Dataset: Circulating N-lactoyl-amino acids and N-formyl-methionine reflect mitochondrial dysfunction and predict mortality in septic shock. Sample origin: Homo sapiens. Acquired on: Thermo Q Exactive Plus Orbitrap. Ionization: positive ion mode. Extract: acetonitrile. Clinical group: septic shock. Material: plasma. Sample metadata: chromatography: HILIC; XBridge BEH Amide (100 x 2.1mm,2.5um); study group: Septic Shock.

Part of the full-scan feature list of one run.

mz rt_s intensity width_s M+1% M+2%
246.090 307 5.0e6 8 - -
174.124 307 2.3e6 7 - -
497.122 307 1.8e6 5 - -
231.055 308 3.8e7 7 8 4
157.061 308 2.0e7 9 6 1
198.087 308 9.9e6 6 9 -
435.126 308 8.2e6 6 21 -
249.065 308 7.2e6 6 5 5
182.081 308 6.9e6 10 7 -
147.047 308 5.9e6 6 7 4
218.113 308 3.9e6 6 7 5
437.141 308 3.9e6 10 23 7
201.087 308 3.0e6 5 9 -
136.076 308 1.8e6 10 8 -
111.055 308 1.7e6 9 - -
306.048 308 1.6e6 6 - -
141.066 310 7.3e7 7 6 -
203.052 310 4.8e7 12 7 -
209.073 310 1.8e7 12 1 1
123.055 310 1.7e7 6 7 -
248.149 310 1.1e7 6 12 -
204.134 310 1.0e7 8 9 -
282.119 310 9.7e6 7 12 -
248.059 310 7.8e6 9 - -
430.170 310 5.2e6 5 19 -
164.074 310 4.0e6 5 12 4
238.074 310 3.7e6 6 11 3
188.128 310 2.2e6 7 10 -
133.061 310 1.6e6 6 - -
247.092 311 4.8e7 6 9 1
312.111 311 1.1e7 6 12 4
414.053 311 7.2e6 6 15 7
517.063 311 5.1e6 6 22 13
198.097 311 4.1e6 6 6 -
318.131 311 3.6e6 6 - -
244.079 311 2.4e6 12 - -
180.087 311 2.4e6 8 8 -
241.070 311 1.6e6 8 23 -
800.205 312 5.2e7 6 39 18
266.069 312 3.8e6 9 9 4
